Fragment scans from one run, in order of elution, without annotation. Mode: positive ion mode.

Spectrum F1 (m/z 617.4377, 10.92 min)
strong (>30%): 617.439
medium (5-30%): 174.086 176.029 226.944 413.272 514.203 578.312 598.385 614.363 615.241 615.350 615.429 615.470 615.611

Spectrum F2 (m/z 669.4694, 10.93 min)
strong (>30%): 667.405 669.469
medium (5-30%): 158.963 226.953 253.189 311.295 313.273 357.204 358.201 362.936 413.227 430.917 432.336 617.444

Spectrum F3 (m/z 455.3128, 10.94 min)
strong (>30%): 455.313
medium (5-30%): 123.119 171.003 219.176 252.873 271.315 271.899 337.988 360.312 385.177 389.173 453.242 453.280 453.350

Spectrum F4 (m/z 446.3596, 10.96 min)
strong (>30%): 444.421 446.360
medium (5-30%): 98.066 171.142 175.035 226.957 259.106 260.241 299.166 341.189 379.192 416.422 432.353 443.374

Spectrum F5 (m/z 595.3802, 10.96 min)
strong (>30%): 595.381
medium (5-30%): 137.067 216.925 226.948 249.992 259.959 308.880 362.932 425.290 431.860 469.270 591.347 592.462 593.417

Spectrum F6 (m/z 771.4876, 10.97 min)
strong (>30%): 226.952 430.915 771.485
medium (5-30%): 158.965 362.925 431.916 498.896 566.892 634.863 739.528 767.387 769.148 769.495 769.560

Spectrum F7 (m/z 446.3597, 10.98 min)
strong (>30%): 446.362
medium (5-30%): 444.421
weak (<5%): 137.096 226.951 233.158 243.941 263.190 304.298 416.428 417.425 418.441 443.263 443.305 444.338

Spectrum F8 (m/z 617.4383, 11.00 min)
strong (>30%): 617.438
weak (<5%): 124.968 129.993 201.087 226.951 397.251 491.301 492.299 614.346 614.437 614.493 615.340 615.401 615.464

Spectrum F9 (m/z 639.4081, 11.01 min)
strong (>30%): 639.408
medium (5-30%): 122.108 189.087 204.145 243.177 252.876 283.262 291.211 568.306 612.794 625.837 637.342 637.450 637.492

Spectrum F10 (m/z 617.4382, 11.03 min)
strong (>30%): 617.435
weak (<5%): 216.928 222.155 240.148 301.054 302.132 311.933 441.292 532.339 614.391 614.444 615.368 615.449 615.503

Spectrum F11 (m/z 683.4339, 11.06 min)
strong (>30%): 683.432
medium (5-30%): 122.095 125.108 226.949 243.933 359.047 425.302 466.514 613.432 650.384 650.491 680.462 681.269 681.416

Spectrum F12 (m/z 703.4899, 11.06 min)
strong (>30%): 703.487
medium (5-30%): 122.101 158.964 162.066 226.956 362.921 422.222 430.907 498.899 566.894 661.494 664.501 701.396 701.493

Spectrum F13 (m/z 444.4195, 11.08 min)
strong (>30%): 441.296 442.301 444.421
medium (5-30%): 226.953 416.423
weak (<5%): 94.073 158.965 248.208 290.283 360.330 375.127 417.425 441.509 441.771

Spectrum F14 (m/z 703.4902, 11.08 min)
strong (>30%): 226.953 430.913 703.490
medium (5-30%): 122.099 158.963 294.941 362.928 399.274 431.911 639.407 645.533 700.529 701.384 701.480

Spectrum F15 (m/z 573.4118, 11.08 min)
strong (>30%): 573.413
medium (5-30%): 441.303 570.313 571.306
weak (<5%): 136.116 139.045 147.091 154.094 158.963 255.121 407.197 509.835 530.395 570.377

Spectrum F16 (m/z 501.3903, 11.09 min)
strong (>30%): 226.952 501.391
medium (5-30%): 90.977 122.093 158.964 175.019 189.098 193.053 227.955 362.925 437.233 468.274 499.258 499.383

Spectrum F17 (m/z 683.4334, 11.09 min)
strong (>30%): 683.434
medium (5-30%): 52.019 283.242 290.973 371.156 405.128 405.264 440.199 453.355 609.508 613.339 625.464 681.444 681.499

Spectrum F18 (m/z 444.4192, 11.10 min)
strong (>30%): 444.421
medium (5-30%): 416.424 441.294 442.299
weak (<5%): 108.043 226.950 242.927 243.943 248.233 315.157 346.338 417.428 442.364 442.765

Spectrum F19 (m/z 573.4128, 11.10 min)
strong (>30%): 573.410
medium (5-30%): 571.432
weak (<5%): 123.044 164.071 235.176 277.153 289.190 385.299 447.261 448.279 530.515 570.318 570.415 571.313

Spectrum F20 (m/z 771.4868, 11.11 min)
strong (>30%): 226.953 771.485
medium (5-30%): 200.951 265.961 297.993 339.147 362.926 385.241 425.228 494.564 498.904 566.894 703.485 768.738

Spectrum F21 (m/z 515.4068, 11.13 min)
strong (>30%): 515.406
weak (<5%): 163.084 231.135 236.094 237.035 243.937 275.117 276.131 311.927 375.249 441.296 485.283 512.833 513.391

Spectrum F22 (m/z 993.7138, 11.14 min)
strong (>30%): 561.390 562.394
medium (5-30%): 455.305 563.396 564.404 991.629
weak (<5%): 226.951 327.235 455.271 559.375 559.464 585.433 855.836 991.583

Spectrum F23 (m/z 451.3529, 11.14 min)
strong (>30%): 166.062 175.027 193.125 237.115 413.261 414.270 448.187 449.196 449.258 451.353
medium (5-30%): 271.229 385.241 416.326 449.110

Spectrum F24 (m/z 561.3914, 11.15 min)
strong (>30%): 561.391
medium (5-30%): 559.435
weak (<5%): 257.150 258.152 327.229 328.237 391.255 455.309 491.434 493.355 558.417 558.544 559.377 559.551

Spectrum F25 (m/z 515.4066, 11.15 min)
strong (>30%): 515.405
medium (5-30%): 243.940 249.108
weak (<5%): 224.138 226.952 267.269 294.947 317.168 379.926 415.810 441.293 447.383 485.285 513.414

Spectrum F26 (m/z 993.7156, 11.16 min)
strong (>30%): 561.391 562.394
medium (5-30%): 563.394
weak (<5%): 158.962 226.951 398.078 455.309 518.243 561.005 564.396 838.839 855.818 990.547 991.624

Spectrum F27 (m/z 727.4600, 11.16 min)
strong (>30%): 727.456
medium (5-30%): 158.963 185.043 226.952 230.157 263.163 320.860 362.933 420.167 592.811 685.439 708.598 724.347 725.560

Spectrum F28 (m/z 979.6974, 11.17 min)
strong (>30%): 561.389 562.392
medium (5-30%): 438.509 563.392
weak (<5%): 226.954 320.866 345.169 362.925 501.271 560.266 560.478 703.855 977.585 977.691

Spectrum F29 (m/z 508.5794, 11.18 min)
strong (>30%): 508.583
medium (5-30%): 227.130 437.234 438.265 441.305 469.319 506.383 506.431 506.552
weak (<5%): 367.284 441.859 442.298 466.361 502.954

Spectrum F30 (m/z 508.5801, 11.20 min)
strong (>30%): 508.582
medium (5-30%): 227.129 441.297 506.389
weak (<5%): 256.260 306.897 371.164 437.238 438.242 459.222 467.328 505.339 505.398 506.336

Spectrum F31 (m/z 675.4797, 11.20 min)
strong (>30%): 675.487
medium (5-30%): 150.128 175.143 200.954 217.195 335.181 430.937 438.498 538.807 642.943 672.401 672.499 673.492 673.606

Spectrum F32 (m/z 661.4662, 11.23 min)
strong (>30%): 661.463
medium (5-30%): 150.126 226.946 253.890 257.158 280.232 330.229 361.248 460.345 529.034 658.372 658.467 659.342 659.475

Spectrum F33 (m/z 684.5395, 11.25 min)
strong (>30%): 589.446 684.537
medium (5-30%): 150.140 246.121 313.279 481.415 513.241 515.407 557.292 590.443 590.499 591.457 681.451 682.498

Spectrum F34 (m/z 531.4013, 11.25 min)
strong (>30%): 531.398
medium (5-30%): 122.099 158.960 181.152 205.084 221.193 226.950 431.206 461.337 467.434 489.372 491.315 529.307 529.388

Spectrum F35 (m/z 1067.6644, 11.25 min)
strong (>30%): 1067.664
medium (5-30%): 226.953 231.093 298.199 359.228 362.927 430.926 639.207 661.453 709.138 713.420 741.445 836.494 903.568

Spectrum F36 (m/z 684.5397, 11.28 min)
strong (>30%): 684.539
medium (5-30%): 126.035 138.071 201.131 206.163 267.181 273.150 277.182 421.891 514.351 589.447 615.454 623.473 682.525

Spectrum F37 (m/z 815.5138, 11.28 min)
strong (>30%): 815.511
medium (5-30%): 140.112 184.981 201.126 243.941 291.143 299.063 322.144 362.929 535.335 563.379 681.495 748.506 811.467

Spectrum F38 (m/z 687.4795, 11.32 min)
strong (>30%): 687.480
medium (5-30%): 349.199 405.225 683.440 684.437 684.537 685.443 685.539
weak (<5%): 313.269 339.285 352.221 409.163 590.444 685.376

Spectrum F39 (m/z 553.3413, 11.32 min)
strong (>30%): 497.279 498.282 550.627 551.351
medium (5-30%): 283.266 441.215 442.221 459.240 465.247 499.293 508.546 551.475 551.631 551.839

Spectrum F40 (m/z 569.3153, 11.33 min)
strong (>30%): 226.951 569.312
medium (5-30%): 158.964 171.191 190.046 226.878 340.365 362.930 363.932 523.584 527.439 567.358 567.401 567.482

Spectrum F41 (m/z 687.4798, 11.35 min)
strong (>30%): 687.480
medium (5-30%): 349.198 405.226 683.432 684.434 685.437
weak (<5%): 226.949 340.292 350.204 553.418 617.476 684.534 685.384 685.528

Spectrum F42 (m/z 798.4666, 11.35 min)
strong (>30%): 226.952 430.913 473.178 502.156 520.168 521.174 729.680 795.567 796.724 798.464
medium (5-30%): 217.107 380.303 470.127 758.686

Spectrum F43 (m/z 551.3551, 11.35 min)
strong (>30%): 551.354
medium (5-30%): 130.158 226.951 254.282 284.308 333.208 413.205 481.265 482.255 497.276 503.240 508.384 508.546 518.329

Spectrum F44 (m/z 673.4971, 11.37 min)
strong (>30%): 671.486 673.503
medium (5-30%): 119.088 158.963 301.172 388.846 401.937 430.904 587.474 669.474 670.494 670.954 671.336 671.397

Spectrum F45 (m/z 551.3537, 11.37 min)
strong (>30%): 481.257 551.354
medium (5-30%): 210.110 254.282 268.304 282.958 331.167 343.080 480.521 483.260 508.542 509.546 549.357 549.436

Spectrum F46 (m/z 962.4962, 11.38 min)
strong (>30%): 683.194 684.197
medium (5-30%): 226.952 362.926 491.276 552.175 623.171 685.199 686.196 687.198 959.642 960.619 960.704 962.502

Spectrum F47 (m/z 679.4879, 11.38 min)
strong (>30%): 159.119 171.118 180.067 226.954 279.161 329.221 366.342 441.307 450.520 612.562 676.425 676.579 677.493 679.489

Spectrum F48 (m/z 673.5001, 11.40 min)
strong (>30%): 671.483 673.498
medium (5-30%): 150.128 187.106 228.118 359.221 362.925 469.926 587.460 628.453 669.960 670.480 670.973 671.416

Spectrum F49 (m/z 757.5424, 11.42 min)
strong (>30%): 137.082 226.925 349.161 350.165 372.150 430.857 487.339 490.246 507.247 589.104 712.316 754.457 755.361 755.456

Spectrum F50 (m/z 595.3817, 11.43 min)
strong (>30%): 110.093 150.111 158.946 163.101 201.052 222.089 226.928 263.179 497.245 525.223 531.252 554.326 592.396 593.366

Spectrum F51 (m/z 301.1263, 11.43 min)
strong (>30%): 143.068 156.995 184.870 258.140 259.929 299.121 299.202 299.325 301.129

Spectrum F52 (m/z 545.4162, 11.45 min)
strong (>30%): 129.121 135.121 150.145 163.171 181.187 185.083 204.067 229.074 284.201 456.918 481.333 497.515 543.481 543.902

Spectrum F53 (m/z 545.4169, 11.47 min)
strong (>30%): 121.135 187.200 206.261 231.243 297.372 433.521 475.188 481.512 481.565 498.705 502.756 511.498 529.662 543.683

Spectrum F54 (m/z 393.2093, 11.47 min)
strong (>30%): 113.123 149.101 159.045 227.069 241.197 244.068 296.754 312.183 331.393 362.386 363.372 391.391 391.425

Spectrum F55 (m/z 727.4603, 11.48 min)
strong (>30%): 184.993 227.072 253.010 685.789 686.801 687.785 723.865 725.934
medium (5-30%): 271.321 287.306 431.476 457.072 514.004 657.708

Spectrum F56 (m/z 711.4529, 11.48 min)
strong (>30%): 227.067 337.248 383.320 433.385 709.875 709.934
medium (5-30%): 149.174 155.186 221.201 265.310 571.695 627.771 707.897 708.927

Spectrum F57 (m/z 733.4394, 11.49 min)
strong (>30%): 455.262 456.263
medium (5-30%): 159.005 229.214 337.166 363.218 377.179 437.243 438.246 457.261 561.566 674.631 731.607 731.743

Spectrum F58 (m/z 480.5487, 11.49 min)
strong (>30%): 441.413 442.422
medium (5-30%): 107.998 108.107 123.129 205.144 222.199 234.211 343.303 410.314 442.505 465.542 478.418 478.465

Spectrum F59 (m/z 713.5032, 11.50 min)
strong (>30%): 355.182 383.278 433.274 433.327 627.624 628.629 709.676 710.781 711.617 711.698
medium (5-30%): 215.247 227.016 383.225 696.667

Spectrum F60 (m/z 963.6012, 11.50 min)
strong (>30%): 201.006 227.009 363.966 405.250 514.518 522.734 533.619 659.537 660.530 801.752 831.528 960.920 961.889 961.960

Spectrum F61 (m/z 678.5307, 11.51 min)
strong (>30%): 137.150 159.005 179.876 211.113 261.209 281.213 282.216 435.424 436.416 613.501 614.606 675.649 676.671 676.834

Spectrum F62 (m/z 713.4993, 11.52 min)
strong (>30%): 713.499
medium (5-30%): 433.164 627.457 628.458 711.432 711.495
weak (<5%): 150.125 283.262 355.087 387.250 541.421 545.376 709.539 711.530

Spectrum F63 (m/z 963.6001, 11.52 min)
strong (>30%): 963.599
medium (5-30%): 151.972 226.952 389.183 497.318 539.382 584.412 659.356 688.247 689.485 707.366 803.549 961.702
weak (<5%): 309.173

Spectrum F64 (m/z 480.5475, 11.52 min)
strong (>30%): 480.546
medium (5-30%): 128.150 228.229 239.175 256.263 276.154 279.193 301.175 307.200 441.293 442.294 477.324
weak (<5%): 280.272 342.140

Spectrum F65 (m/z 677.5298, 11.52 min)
strong (>30%): 675.478 677.531
medium (5-30%): 138.024 175.116 179.069 184.088 201.100 240.099 419.243 435.306 469.932 609.384 619.500 674.498

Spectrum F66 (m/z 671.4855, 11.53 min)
strong (>30%): 669.464 671.478
medium (5-30%): 129.995 268.973 363.218 363.930 377.148 393.162 469.923 624.537 667.395 669.426 669.563 669.985

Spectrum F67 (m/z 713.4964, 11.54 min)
strong (>30%): 542.362 627.390 628.389 711.342
medium (5-30%): 181.102 341.164 365.101 427.196 433.112 541.359 595.378 629.385 710.442 711.421

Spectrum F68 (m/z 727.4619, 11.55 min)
strong (>30%): 129.126 138.095 526.396 643.528 685.354 686.356 711.526 723.413 724.412 724.481 725.312 725.407 725.462 725.541

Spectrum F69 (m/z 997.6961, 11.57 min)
strong (>30%): 226.984 234.204 335.271 380.320 685.565 686.567 993.796
medium (5-30%): 259.002 389.891 446.328 453.368 457.292 540.269 995.790

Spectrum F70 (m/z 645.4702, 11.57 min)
strong (>30%): 335.268 643.434 643.580 645.475
medium (5-30%): 151.082 211.125 226.979 285.255 325.147 411.410 481.410 642.503 642.538 642.594

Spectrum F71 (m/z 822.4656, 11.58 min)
strong (>30%): 544.245 545.250
medium (5-30%): 226.983 309.164 338.127 362.981 443.213 450.205 455.205 546.244 753.597 819.700 820.649 820.773

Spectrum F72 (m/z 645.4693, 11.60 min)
strong (>30%): 252.934 335.264 336.267 343.259 383.256 443.341 509.005 519.914 642.452 642.577 643.454 643.546 643.590 643.667

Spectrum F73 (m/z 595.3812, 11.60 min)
strong (>30%): 184.909 199.119 215.123 254.173 267.204 312.186 332.287 525.364 526.377 529.478 591.572 592.567 593.399 593.574

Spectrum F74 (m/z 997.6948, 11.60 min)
strong (>30%): 193.145 226.982 266.157 291.242 453.428 518.509 522.669 524.681 685.564 685.616 686.562 861.677 979.896 993.810

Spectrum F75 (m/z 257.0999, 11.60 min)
strong (>30%): 100.129 159.142 173.133 240.162 240.187 242.096 255.161 255.190 255.275

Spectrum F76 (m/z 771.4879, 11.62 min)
strong (>30%): 226.927 362.889 430.865 498.838 566.818 634.808 769.420 769.459
medium (5-30%): 158.946 249.089 431.872 767.445 768.471 769.370

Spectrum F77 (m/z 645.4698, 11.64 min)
strong (>30%): 391.341 445.404 642.587 642.633 642.668 643.525 643.539 643.565 643.580 643.658
medium (5-30%): 293.276 312.963 519.460 641.761

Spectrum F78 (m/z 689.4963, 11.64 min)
strong (>30%): 231.150 266.035 291.292 407.350 685.614 686.677 687.573 687.608 687.675
medium (5-30%): 157.142 165.066 221.163 287.312 517.218

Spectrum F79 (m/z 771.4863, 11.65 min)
strong (>30%): 159.005 227.010 363.017 431.020 767.703
medium (5-30%): 252.219 266.028 278.140 349.288 499.027 635.026 701.694 769.666 769.766

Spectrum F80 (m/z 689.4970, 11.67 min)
strong (>30%): 122.163 148.164 184.168 224.267 227.067 259.298 321.331 353.078 382.446 686.866 687.739 687.840 687.887 687.925

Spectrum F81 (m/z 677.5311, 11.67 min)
strong (>30%): 211.169 257.235 548.681 675.827
medium (5-30%): 135.153 141.089 151.047 191.209 198.155 227.206 435.535 437.472 491.673 547.684

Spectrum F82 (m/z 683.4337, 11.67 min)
strong (>30%): 122.162 159.048 159.144 220.184 266.108 431.145 471.283 525.562 595.587 613.655 663.899 664.817 667.874 681.838

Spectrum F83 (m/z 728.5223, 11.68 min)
strong (>30%): 259.292 464.556 682.834 683.838 685.792 686.804 725.939 726.875 726.950
medium (5-30%): 217.273 321.041 662.981 687.991 689.840

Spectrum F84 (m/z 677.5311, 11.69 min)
strong (>30%): 547.683 674.863 675.832
medium (5-30%): 139.111 159.046 227.066 266.096 313.380 363.117 405.122 435.531 473.354 495.528 659.864

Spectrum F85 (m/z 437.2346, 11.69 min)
strong (>30%): 237.119 243.176 301.125 301.359 321.038 371.355 434.433 434.511 434.968 435.443 435.682

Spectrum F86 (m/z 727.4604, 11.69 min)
strong (>30%): 682.834 685.788 725.865 725.909
medium (5-30%): 245.282 309.348 544.621 683.831 684.848 686.797 698.854 723.882 723.891 724.876

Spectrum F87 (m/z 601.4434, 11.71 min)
strong (>30%): 122.159 159.050 227.069 331.397 431.139 436.385 517.666 530.570 557.757 558.856 598.717 598.803 599.704 599.773

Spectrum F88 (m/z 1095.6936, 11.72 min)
strong (>30%): 227.067 266.095 295.337 305.367 499.173 508.115 581.588 598.159 667.824 669.201 698.839 741.852 881.120 1025.619

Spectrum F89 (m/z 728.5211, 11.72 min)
strong (>30%): 227.069 464.546 544.628 631.763 657.706 682.851 683.837 685.797 686.794 699.334 725.782 725.839 725.897 725.922

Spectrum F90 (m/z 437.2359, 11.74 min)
strong (>30%): 176.113 201.143 233.240 293.228 369.378 371.355 374.463 390.059 394.411 407.418 434.516 435.449 435.485 435.522

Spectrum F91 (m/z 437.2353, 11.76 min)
strong (>30%): 203.010 207.132 207.209 227.074 253.003 267.181 274.287 357.324 398.341 419.436 434.514 435.363 435.446 435.516

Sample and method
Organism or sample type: Cyanobacteria
Acquired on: maXis
Preparation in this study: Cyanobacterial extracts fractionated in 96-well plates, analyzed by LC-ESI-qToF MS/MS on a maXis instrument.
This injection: method: LC-ESI-qToF MS/MS, maXis
Data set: Cyanobacteria
